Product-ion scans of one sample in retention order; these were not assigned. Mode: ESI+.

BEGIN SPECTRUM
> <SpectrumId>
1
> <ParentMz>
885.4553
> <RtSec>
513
| mz | Relative intensity |
| :--- | :--- |
| 105.0300 | 52 |
| 129.0526 | 37 |
| 137.0600 | 21 |
| 145.1000 | 21 |
| 177.0891 | 100 |
| 178.0876 | 36 |
| 202.1205 | 30 |
| 335.1913 | 20 |
| 341.2604 | 23 |
| 343.2728 | 28 |
| 345.1318 | 32 |
| 399.2270 | 33 |
| 400.2393 | 22 |
| 423.1979 | 24 |
| 477.3127 | 21 |
| 509.3052 | 29 |
| 545.2314 | 87 |
| 546.2282 | 34 |
| 563.3539 | 60 |
| 572.3823 | 38 |
| 573.3901 | 26 |
| 599.2831 | 33 |
| 600.2897 | 28 |
| 746.3532 | 46 |
| 763.4567 | 32 |
| 881.5526 | 54 |
| 882.5462 | 38 |
| 883.5969 | 45 |
END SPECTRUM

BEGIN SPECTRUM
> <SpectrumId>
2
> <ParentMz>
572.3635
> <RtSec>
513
| mz | Relative intensity |
| :--- | :--- |
| 101.0593 | 48 |
| 117.0714 | 58 |
| 120.0544 | 38 |
| 147.0777 | 38 |
| 148.0268 | 40 |
| 155.1346 | 38 |
| 193.1159 | 38 |
| 202.1237 | 52 |
| 203.1277 | 46 |
| 204.1442 | 38 |
| 212.1315 | 40 |
| 220.1271 | 83 |
| 220.1487 | 42 |
| 226.0582 | 40 |
| 248.1314 | 100 |
| 249.1307 | 58 |
| 250.1389 | 40 |
| 261.1000 | 65 |
| 268.1362 | 46 |
| 269.1458 | 42 |
| 298.7343 | 50 |
| 337.1003 | 75 |
| 339.7090 | 42 |
| 400.2318 | 44 |
| 461.2552 | 42 |
| 534.4179 | 40 |
| 549.8466 | 54 |
| 554.4529 | 44 |
END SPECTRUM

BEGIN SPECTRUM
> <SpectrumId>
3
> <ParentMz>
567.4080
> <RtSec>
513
| mz | Relative intensity |
| :--- | :--- |
| 147.1149 | 7 |
| 151.0659 | 6 |
| 155.1131 | 5 |
| 157.1010 | 5 |
| 158.0679 | 6 |
| 175.1072 | 14 |
| 176.1075 | 6 |
| 188.1066 | 6 |
| 194.1257 | 8 |
| 202.1219 | 18 |
| 203.1179 | 8 |
| 211.1327 | 6 |
| 219.1557 | 6 |
| 248.1263 | 72 |
| 249.1283 | 18 |
| 266.1369 | 100 |
| 267.1392 | 23 |
| 268.1430 | 6 |
| 275.1654 | 6 |
| 284.1432 | 7 |
| 315.1633 | 5 |
| 378.2596 | 55 |
| 379.2624 | 21 |
| 380.2690 | 7 |
| 397.2631 | 5 |
| 438.2829 | 5 |
| 550.4171 | 8 |
| 565.4036 | 6 |
END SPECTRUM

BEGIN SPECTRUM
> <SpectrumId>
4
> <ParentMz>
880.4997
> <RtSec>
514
| mz | Relative intensity |
| :--- | :--- |
| 105.0326 | 22 |
| 111.0436 | 8 |
| 123.0406 | 9 |
| 129.0492 | 8 |
| 177.0882 | 100 |
| 178.0916 | 6 |
| 183.1001 | 9 |
| 201.1114 | 16 |
| 255.1629 | 8 |
| 341.2668 | 59 |
| 342.2722 | 11 |
| 369.1444 | 9 |
| 377.1941 | 21 |
| 378.1959 | 15 |
| 401.2198 | 6 |
| 505.2357 | 7 |
| 509.3081 | 6 |
| 541.3698 | 16 |
| 545.2402 | 12 |
| 577.2981 | 12 |
| 578.3029 | 8 |
| 599.2723 | 7 |
| 669.4113 | 7 |
| 723.3666 | 6 |
| 741.4745 | 9 |
| 745.3295 | 8 |
| 763.4539 | 10 |
| 863.5092 | 11 |
END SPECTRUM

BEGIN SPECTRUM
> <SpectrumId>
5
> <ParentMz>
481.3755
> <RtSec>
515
| mz | Relative intensity |
| :--- | :--- |
| 99.0467 | 7 |
| 105.0288 | 7 |
| 105.0675 | 14 |
| 106.0630 | 8 |
| 111.0433 | 8 |
| 121.1017 | 13 |
| 122.0911 | 8 |
| 141.1096 | 8 |
| 143.1167 | 7 |
| 148.1098 | 19 |
| 151.1147 | 8 |
| 166.1166 | 11 |
| 194.1162 | 10 |
| 213.1287 | 7 |
| 222.1113 | 100 |
| 223.1139 | 12 |
| 240.1202 | 49 |
| 241.1278 | 11 |
| 334.2362 | 12 |
| 335.2276 | 7 |
| 342.2715 | 8 |
| 353.2531 | 12 |
| 435.3654 | 9 |
| 442.2698 | 7 |
| 443.2571 | 7 |
| 457.3011 | 9 |
| 464.3631 | 9 |
| 479.3712 | 10 |
END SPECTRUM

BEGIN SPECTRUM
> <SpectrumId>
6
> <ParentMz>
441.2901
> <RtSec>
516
| mz | Relative intensity |
| :--- | :--- |
| 107.0804 | 7 |
| 114.1003 | 9 |
| 119.0848 | 8 |
| 137.1322 | 7 |
| 156.9997 | 6 |
| 175.0131 | 100 |
| 176.0190 | 8 |
| 177.0891 | 9 |
| 193.0238 | 13 |
| 211.2058 | 10 |
| 217.1588 | 10 |
| 239.1496 | 8 |
| 255.1761 | 7 |
| 301.1628 | 8 |
| 309.2685 | 7 |
| 315.1678 | 8 |
| 337.1012 | 7 |
| 378.2609 | 7 |
| 399.2944 | 10 |
| 421.3458 | 7 |
| 439.1668 | 8 |
| 439.3478 | 8 |
END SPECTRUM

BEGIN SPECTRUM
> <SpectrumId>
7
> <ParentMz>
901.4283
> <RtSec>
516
| mz | Relative intensity |
| :--- | :--- |
| 95.0882 | 74 |
| 116.0839 | 56 |
| 194.2060 | 65 |
| 203.1619 | 79 |
| 227.1954 | 65 |
| 254.0816 | 59 |
| 267.0526 | 65 |
| 301.1541 | 68 |
| 337.1158 | 56 |
| 344.1832 | 56 |
| 393.2628 | 71 |
| 427.2718 | 59 |
| 441.3003 | 62 |
| 483.3281 | 65 |
| 496.3792 | 62 |
| 499.1870 | 59 |
| 515.3277 | 62 |
| 542.3708 | 62 |
| 569.4919 | 59 |
| 581.3096 | 71 |
| 600.2862 | 62 |
| 711.4543 | 59 |
| 817.5350 | 76 |
| 833.5927 | 65 |
| 867.5346 | 62 |
| 888.9988 | 65 |
| 897.5564 | 82 |
| 898.6887 | 100 |
END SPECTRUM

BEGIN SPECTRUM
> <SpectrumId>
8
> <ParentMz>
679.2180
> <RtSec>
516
| mz | Relative intensity |
| :--- | :--- |
| 105.0268 | 3 |
| 112.0824 | 3 |
| 145.1000 | 3 |
| 177.0868 | 4 |
| 239.1622 | 2 |
| 243.0891 | 3 |
| 256.1776 | 2 |
| 267.1521 | 2 |
| 273.1792 | 3 |
| 317.2030 | 2 |
| 321.1100 | 2 |
| 337.1016 | 63 |
| 338.1052 | 16 |
| 339.1102 | 4 |
| 365.1333 | 100 |
| 366.1359 | 23 |
| 367.1362 | 6 |
| 368.1368 | 4 |
| 377.1953 | 3 |
| 443.8391 | 2 |
| 447.2635 | 3 |
| 459.2206 | 3 |
| 472.2725 | 3 |
| 581.4487 | 2 |
| 597.5420 | 3 |
| 608.4681 | 2 |
| 677.3729 | 4 |
| 677.4255 | 4 |
END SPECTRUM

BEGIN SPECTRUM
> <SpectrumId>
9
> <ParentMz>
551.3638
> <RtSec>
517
| mz | Relative intensity |
| :--- | :--- |
| 115.0729 | 13 |
| 129.0571 | 12 |
| 133.0882 | 21 |
| 135.0748 | 10 |
| 177.1093 | 9 |
| 195.0964 | 10 |
| 201.1747 | 10 |
| 205.1391 | 10 |
| 225.1175 | 10 |
| 232.1792 | 12 |
| 254.2877 | 12 |
| 283.1741 | 21 |
| 295.2225 | 13 |
| 302.2081 | 13 |
| 309.2091 | 9 |
| 311.2927 | 17 |
| 312.2896 | 10 |
| 321.0460 | 9 |
| 324.7220 | 10 |
| 342.3400 | 10 |
| 385.3634 | 10 |
| 389.3458 | 10 |
| 421.3108 | 11 |
| 491.4105 | 15 |
| 535.4509 | 100 |
| 536.4607 | 37 |
| 537.0040 | 10 |
| 537.9904 | 10 |
END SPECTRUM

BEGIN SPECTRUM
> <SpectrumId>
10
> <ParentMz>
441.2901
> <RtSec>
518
| mz | Relative intensity |
| :--- | :--- |
| 81.0304 | 3 |
| 109.0645 | 4 |
| 133.1064 | 4 |
| 138.1818 | 5 |
| 141.1659 | 4 |
| 149.1343 | 4 |
| 152.1380 | 4 |
| 157.0074 | 4 |
| 175.0131 | 100 |
| 176.0157 | 11 |
| 177.0195 | 4 |
| 178.0228 | 5 |
| 193.0221 | 13 |
| 193.1159 | 4 |
| 194.0287 | 4 |
| 199.1494 | 6 |
| 220.1723 | 3 |
| 266.2799 | 4 |
| 269.0838 | 4 |
| 294.9185 | 3 |
| 331.2462 | 5 |
| 337.1086 | 4 |
| 338.1387 | 3 |
| 407.3719 | 4 |
| 414.3395 | 4 |
| 421.3459 | 4 |
| 423.3659 | 4 |
| 439.3534 | 4 |
END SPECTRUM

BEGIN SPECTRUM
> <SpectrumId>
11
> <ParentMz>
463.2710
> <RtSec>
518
| mz | Relative intensity |
| :--- | :--- |
| 145.1048 | 51 |
| 149.0250 | 49 |
| 171.1197 | 45 |
| 195.1198 | 47 |
| 226.9468 | 45 |
| 239.1499 | 43 |
| 260.9248 | 49 |
| 319.2964 | 27 |
| 323.1275 | 82 |
| 337.1086 | 47 |
| 337.1544 | 67 |
| 339.1632 | 37 |
| 365.1332 | 45 |
| 421.3519 | 37 |
| 443.3617 | 45 |
| 443.3910 | 45 |
| 447.4041 | 100 |
| 461.2749 | 43 |
| 461.3167 | 47 |
| 461.3533 | 45 |
END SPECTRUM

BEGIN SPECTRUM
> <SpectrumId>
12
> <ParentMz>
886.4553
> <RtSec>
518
| mz | Relative intensity |
| :--- | :--- |
| 111.0417 | 40 |
| 129.0684 | 40 |
| 139.9096 | 46 |
| 154.1037 | 42 |
| 213.0736 | 42 |
| 225.1473 | 49 |
| 342.2687 | 49 |
| 347.1403 | 44 |
| 377.1850 | 65 |
| 393.2431 | 42 |
| 429.3778 | 47 |
| 445.3147 | 49 |
| 451.3425 | 58 |
| 461.3704 | 44 |
| 509.3123 | 79 |
| 541.3507 | 49 |
| 545.2350 | 86 |
| 545.3817 | 51 |
| 546.2410 | 51 |
| 564.3578 | 49 |
| 574.3846 | 42 |
| 598.3831 | 42 |
| 599.2812 | 100 |
| 600.2911 | 49 |
| 623.2896 | 49 |
| 746.3578 | 68 |
| 882.5466 | 79 |
| 883.7149 | 53 |
END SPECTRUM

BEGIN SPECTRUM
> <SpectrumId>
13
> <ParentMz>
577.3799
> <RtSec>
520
| mz | Relative intensity |
| :--- | :--- |
| 115.1092 | 44 |
| 141.1119 | 100 |
| 173.1519 | 93 |
| 175.1283 | 36 |
| 191.1372 | 23 |
| 212.1864 | 24 |
| 214.1574 | 22 |
| 231.1925 | 56 |
| 232.1760 | 24 |
| 234.1750 | 37 |
| 261.1093 | 36 |
| 272.1964 | 50 |
| 289.2352 | 28 |
| 330.7398 | 23 |
| 337.1008 | 49 |
| 337.3060 | 60 |
| 338.3083 | 53 |
| 339.3200 | 36 |
| 341.2620 | 25 |
| 365.1270 | 40 |
| 366.1330 | 26 |
| 375.2469 | 22 |
| 383.3549 | 29 |
| 425.3032 | 22 |
| 463.3536 | 36 |
| 568.9160 | 25 |
| 571.9284 | 26 |
| 575.3977 | 25 |
END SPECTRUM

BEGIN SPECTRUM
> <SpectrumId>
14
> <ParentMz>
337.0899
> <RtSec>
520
| mz | Relative intensity |
| :--- | :--- |
| 109.0956 | 88 |
| 156.8429 | 100 |
| 179.0295 | 88 |
| 195.1352 | 88 |
| 212.2009 | 73 |
| 235.0354 | 77 |
| 241.0660 | 73 |
| 257.8732 | 85 |
| 315.0678 | 100 |
| 335.1438 | 73 |
| 335.1837 | 62 |
END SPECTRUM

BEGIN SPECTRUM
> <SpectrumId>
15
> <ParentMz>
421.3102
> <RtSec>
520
| mz | Relative intensity |
| :--- | :--- |
| 93.0673 | 23 |
| 95.0805 | 21 |
| 105.0777 | 23 |
| 112.0875 | 26 |
| 131.0887 | 24 |
| 133.0802 | 26 |
| 151.0948 | 100 |
| 165.1315 | 21 |
| 171.1363 | 40 |
| 172.1537 | 23 |
| 203.0797 | 23 |
| 263.2293 | 24 |
| 293.2205 | 24 |
| 321.1408 | 16 |
| 337.1021 | 53 |
| 341.2019 | 27 |
| 387.4062 | 23 |
| 401.2153 | 17 |
| 403.3715 | 54 |
| 404.3878 | 36 |
| 405.3883 | 18 |
| 419.3159 | 33 |
END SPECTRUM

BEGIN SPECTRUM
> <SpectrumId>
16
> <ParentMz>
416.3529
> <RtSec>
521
| mz | Relative intensity |
| :--- | :--- |
| 105.0655 | 4 |
| 111.0438 | 4 |
| 121.0607 | 5 |
| 121.0760 | 5 |
| 121.1030 | 6 |
| 133.0789 | 5 |
| 151.1073 | 11 |
| 154.9538 | 4 |
| 163.1269 | 5 |
| 183.1981 | 6 |
| 238.2267 | 5 |
| 281.2453 | 100 |
| 282.2477 | 26 |
| 283.2537 | 8 |
| 361.0946 | 4 |
| 379.3482 | 5 |
| 389.1378 | 4 |
| 397.3619 | 7 |
| 397.7386 | 5 |
| 399.3461 | 7 |
| 400.3439 | 5 |
| 401.2218 | 8 |
| 402.2161 | 5 |
| 414.1938 | 6 |
| 414.3238 | 3 |
END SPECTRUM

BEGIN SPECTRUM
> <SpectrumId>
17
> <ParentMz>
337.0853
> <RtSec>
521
| mz | Relative intensity |
| :--- | :--- |
| 98.9815 | 78 |
| 142.0910 | 74 |
| 144.1364 | 85 |
| 151.0941 | 63 |
| 257.2351 | 100 |
| 273.1792 | 96 |
END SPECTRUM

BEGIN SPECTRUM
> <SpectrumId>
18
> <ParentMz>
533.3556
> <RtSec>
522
| mz | Relative intensity |
| :--- | :--- |
| 95.0805 | 15 |
| 151.0732 | 15 |
| 171.0995 | 17 |
| 173.1229 | 22 |
| 206.1911 | 15 |
| 223.2095 | 19 |
| 251.0692 | 18 |
| 255.0714 | 17 |
| 259.1647 | 21 |
| 265.0615 | 16 |
| 276.8984 | 15 |
| 305.1947 | 15 |
| 337.2327 | 15 |
| 348.1931 | 17 |
| 356.2600 | 15 |
| 365.1300 | 11 |
| 366.1414 | 12 |
| 375.3202 | 15 |
| 461.3832 | 15 |
| 464.3089 | 15 |
| 495.3948 | 18 |
| 515.4012 | 16 |
| 531.3770 | 100 |
| 531.5399 | 15 |
END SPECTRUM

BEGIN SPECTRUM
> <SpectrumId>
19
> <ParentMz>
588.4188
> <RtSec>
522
| mz | Relative intensity |
| :--- | :--- |
| 101.0585 | 6 |
| 111.0431 | 13 |
| 112.0419 | 2 |
| 113.1361 | 1 |
| 129.0526 | 10 |
| 184.1034 | 2 |
| 201.1102 | 20 |
| 202.1105 | 2 |
| 203.1138 | 1 |
| 241.1774 | 2 |
| 295.2198 | 1 |
| 313.2348 | 100 |
| 313.8235 | 1 |
| 314.2379 | 18 |
| 315.2391 | 2 |
| 329.1584 | 4 |
| 330.1597 | 2 |
| 331.2459 | 4 |
| 347.1725 | 2 |
| 349.1844 | 1 |
| 441.2849 | 4 |
| 459.2922 | 8 |
| 460.2969 | 1 |
| 523.3623 | 1 |
| 571.4181 | 13 |
| 572.4189 | 6 |
| 573.4155 | 2 |
END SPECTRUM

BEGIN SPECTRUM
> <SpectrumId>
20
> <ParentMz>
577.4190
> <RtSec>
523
| mz | Relative intensity |
| :--- | :--- |
| 116.1161 | 23 |
| 117.0929 | 18 |
| 141.1141 | 33 |
| 173.1525 | 79 |
| 227.1968 | 35 |
| 231.0959 | 17 |
| 233.1716 | 23 |
| 261.1112 | 17 |
| 262.1049 | 18 |
| 269.7097 | 18 |
| 301.7141 | 21 |
| 327.7558 | 18 |
| 328.2606 | 19 |
| 337.0998 | 50 |
| 338.1012 | 28 |
| 347.2750 | 18 |
| 356.7819 | 20 |
| 358.2932 | 18 |
| 363.2628 | 19 |
| 563.3834 | 20 |
| 568.9252 | 100 |
| 569.4297 | 94 |
| 569.9313 | 41 |
| 570.4354 | 23 |
| 571.4044 | 62 |
| 572.4015 | 20 |
| 575.4041 | 22 |
| 575.4583 | 18 |
END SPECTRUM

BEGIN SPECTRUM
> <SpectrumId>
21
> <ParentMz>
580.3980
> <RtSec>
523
| mz | Relative intensity |
| :--- | :--- |
| 102.0651 | 19 |
| 115.1130 | 41 |
| 117.0879 | 22 |
| 133.0835 | 17 |
| 141.1114 | 54 |
| 173.1519 | 45 |
| 231.1940 | 16 |
| 243.1704 | 17 |
| 272.1956 | 32 |
| 293.2166 | 29 |
| 295.2225 | 17 |
| 298.7391 | 17 |
| 299.2294 | 31 |
| 301.2184 | 18 |
| 330.7472 | 17 |
| 373.2356 | 18 |
| 514.8599 | 17 |
| 563.3953 | 25 |
| 568.9358 | 42 |
| 569.4366 | 51 |
| 570.1061 | 20 |
| 570.4326 | 29 |
| 571.4122 | 21 |
| 577.4386 | 91 |
| 577.9476 | 100 |
| 578.4130 | 29 |
| 578.4509 | 90 |
END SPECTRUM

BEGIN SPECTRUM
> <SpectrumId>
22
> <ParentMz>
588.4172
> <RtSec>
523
| mz | Relative intensity |
| :--- | :--- |
| 101.0581 | 9 |
| 111.0432 | 14 |
| 112.0433 | 3 |
| 123.0464 | 3 |
| 129.0506 | 17 |
| 129.9146 | 3 |
| 135.1165 | 3 |
| 165.0932 | 3 |
| 183.0964 | 4 |
| 193.0428 | 5 |
| 201.1109 | 13 |
| 202.1110 | 4 |
| 241.1776 | 8 |
| 249.1540 | 5 |
| 277.2192 | 5 |
| 295.2251 | 5 |
| 313.2351 | 100 |
| 314.2368 | 19 |
| 315.2413 | 10 |
| 329.1678 | 5 |
| 331.2402 | 5 |
| 441.2803 | 6 |
| 442.2936 | 3 |
| 459.2913 | 9 |
| 460.2930 | 4 |
| 571.4178 | 11 |
| 572.4213 | 10 |
| 573.4303 | 5 |
END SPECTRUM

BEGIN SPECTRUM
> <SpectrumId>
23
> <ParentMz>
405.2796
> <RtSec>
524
| mz | Relative intensity |
| :--- | :--- |
| 91.0549 | 6 |
| 93.0290 | 5 |
| 95.0476 | 5 |
| 100.1161 | 7 |
| 121.0264 | 6 |
| 140.9699 | 5 |
| 141.0974 | 7 |
| 141.1690 | 6 |
| 149.0217 | 100 |
| 150.0252 | 15 |
| 151.1002 | 6 |
| 167.0309 | 9 |
| 173.1335 | 5 |
| 181.0490 | 5 |
| 234.9015 | 5 |
| 244.2157 | 5 |
| 247.1356 | 7 |
| 249.0616 | 6 |
| 251.0480 | 9 |
| 265.1442 | 5 |
| 285.1707 | 6 |
| 289.1742 | 6 |
| 307.1903 | 5 |
| 337.1017 | 13 |
| 341.3160 | 5 |
| 353.2644 | 6 |
| 365.1281 | 17 |
| 366.1497 | 5 |
END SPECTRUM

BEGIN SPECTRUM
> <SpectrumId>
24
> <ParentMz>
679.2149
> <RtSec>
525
| mz | Relative intensity |
| :--- | :--- |
| 103.0517 | 1 |
| 105.0350 | 1 |
| 147.0078 | 2 |
| 158.1104 | 2 |
| 165.0894 | 1 |
| 177.0903 | 2 |
| 183.1067 | 1 |
| 198.1379 | 2 |
| 237.1067 | 2 |
| 243.0923 | 2 |
| 261.1064 | 2 |
| 283.2569 | 2 |
| 337.1023 | 50 |
| 338.1085 | 11 |
| 339.1166 | 2 |
| 357.2064 | 2 |
| 359.7888 | 2 |
| 361.2270 | 2 |
| 363.2401 | 2 |
| 365.1329 | 100 |
| 365.9392 | 2 |
| 366.1362 | 21 |
| 367.1375 | 3 |
| 509.3889 | 2 |
| 520.4146 | 2 |
| 675.4946 | 2 |
| 677.4510 | 3 |
| 677.5040 | 2 |
END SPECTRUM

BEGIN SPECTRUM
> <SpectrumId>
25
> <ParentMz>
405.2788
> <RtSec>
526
| mz | Relative intensity |
| :--- | :--- |
| 95.0844 | 5 |
| 121.0256 | 6 |
| 121.0958 | 5 |
| 141.1611 | 4 |
| 143.1025 | 6 |
| 144.0888 | 6 |
| 149.0214 | 100 |
| 149.8733 | 5 |
| 150.0272 | 11 |
| 151.0928 | 5 |
| 233.0525 | 6 |
| 245.1021 | 5 |
| 247.1340 | 4 |
| 251.0422 | 13 |
| 307.1862 | 6 |
| 315.1987 | 5 |
| 317.8941 | 5 |
| 337.1032 | 5 |
| 358.2406 | 5 |
| 363.3311 | 6 |
| 365.1336 | 7 |
| 366.1427 | 6 |
| 388.3580 | 5 |
| 390.3273 | 5 |
| 403.2801 | 6 |
END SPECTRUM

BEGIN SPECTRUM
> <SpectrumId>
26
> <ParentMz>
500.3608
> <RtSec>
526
| mz | Relative intensity |
| :--- | :--- |
| 115.0708 | 12 |
| 133.0996 | 10 |
| 137.0927 | 13 |
| 153.0542 | 8 |
| 173.0969 | 9 |
| 175.0137 | 100 |
| 175.1300 | 8 |
| 176.0169 | 18 |
| 177.0921 | 15 |
| 179.0988 | 15 |
| 193.0247 | 8 |
| 197.1193 | 9 |
| 232.1247 | 10 |
| 315.1684 | 31 |
| 316.1888 | 8 |
| 317.1784 | 8 |
| 338.3034 | 9 |
| 358.6772 | 9 |
| 365.1273 | 17 |
| 383.2307 | 8 |
| 411.2335 | 10 |
| 441.3172 | 9 |
| 455.3296 | 17 |
| 456.3383 | 13 |
| 457.3269 | 10 |
| 461.3150 | 8 |
| 463.2986 | 14 |
| 497.3677 | 8 |
END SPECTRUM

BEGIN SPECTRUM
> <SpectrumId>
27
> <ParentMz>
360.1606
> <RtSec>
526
| mz | Relative intensity |
| :--- | :--- |
| 93.1230 | 2 |
| 105.0322 | 44 |
| 106.0365 | 5 |
| 116.0775 | 3 |
| 123.0376 | 2 |
| 129.0526 | 2 |
| 147.0584 | 3 |
| 163.0742 | 100 |
| 164.0766 | 21 |
| 165.0812 | 2 |
| 202.1516 | 2 |
| 325.2168 | 2 |
| 337.2328 | 2 |
| 343.1550 | 3 |
| 358.3083 | 2 |
END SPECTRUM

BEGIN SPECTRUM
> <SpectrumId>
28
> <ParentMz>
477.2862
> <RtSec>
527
| mz | Relative intensity |
| :--- | :--- |
| 155.1124 | 28 |
| 175.0300 | 33 |
| 189.0842 | 26 |
| 197.0021 | 45 |
| 253.1889 | 24 |
| 281.2328 | 28 |
| 291.1070 | 24 |
| 295.2260 | 25 |
| 337.1498 | 100 |
| 338.1611 | 30 |
| 339.1524 | 24 |
| 343.2250 | 24 |
| 351.2607 | 23 |
| 355.1628 | 30 |
| 395.2804 | 25 |
| 459.2976 | 45 |
| 474.3706 | 28 |
| 475.2985 | 39 |
| 475.3394 | 60 |
| 475.3707 | 37 |
END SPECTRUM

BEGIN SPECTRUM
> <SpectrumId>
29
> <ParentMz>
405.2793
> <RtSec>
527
| mz | Relative intensity |
| :--- | :--- |
| 93.0344 | 4 |
| 106.0378 | 4 |
| 107.0866 | 4 |
| 121.0264 | 15 |
| 141.1660 | 4 |
| 147.1139 | 4 |
| 149.0211 | 100 |
| 150.0250 | 13 |
| 151.0224 | 3 |
| 161.0918 | 4 |
| 167.0287 | 3 |
| 186.8844 | 3 |
| 223.1175 | 3 |
| 247.1278 | 3 |
| 251.0486 | 8 |
| 259.0880 | 4 |
| 269.2431 | 15 |
| 289.1780 | 5 |
| 289.2105 | 3 |
| 297.2209 | 4 |
| 337.1057 | 4 |
| 337.2803 | 4 |
| 365.1385 | 7 |
| 390.2134 | 3 |
| 403.1640 | 3 |
END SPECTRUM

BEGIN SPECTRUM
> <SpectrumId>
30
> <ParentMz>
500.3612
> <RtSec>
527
| mz | Relative intensity |
| :--- | :--- |
| 97.0271 | 5 |
| 105.0309 | 3 |
| 109.0978 | 4 |
| 133.1009 | 4 |
| 141.0526 | 4 |
| 156.9989 | 3 |
| 175.0142 | 100 |
| 176.0166 | 23 |
| 177.0892 | 5 |
| 178.0945 | 4 |
| 193.0230 | 12 |
| 197.1138 | 8 |
| 199.1709 | 5 |
| 207.1230 | 3 |
| 227.1565 | 3 |
| 249.2562 | 3 |
| 315.1676 | 42 |
| 316.1742 | 5 |
| 327.8610 | 4 |
| 341.2600 | 6 |
| 388.2366 | 4 |
| 437.4166 | 3 |
| 441.6807 | 3 |
| 455.3248 | 15 |
| 456.3271 | 7 |
| 464.4420 | 5 |
| 479.2328 | 4 |
| 497.3855 | 3 |
END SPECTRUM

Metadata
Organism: Homo sapiens
Acquired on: maXis
Sample: material: skin swab
Data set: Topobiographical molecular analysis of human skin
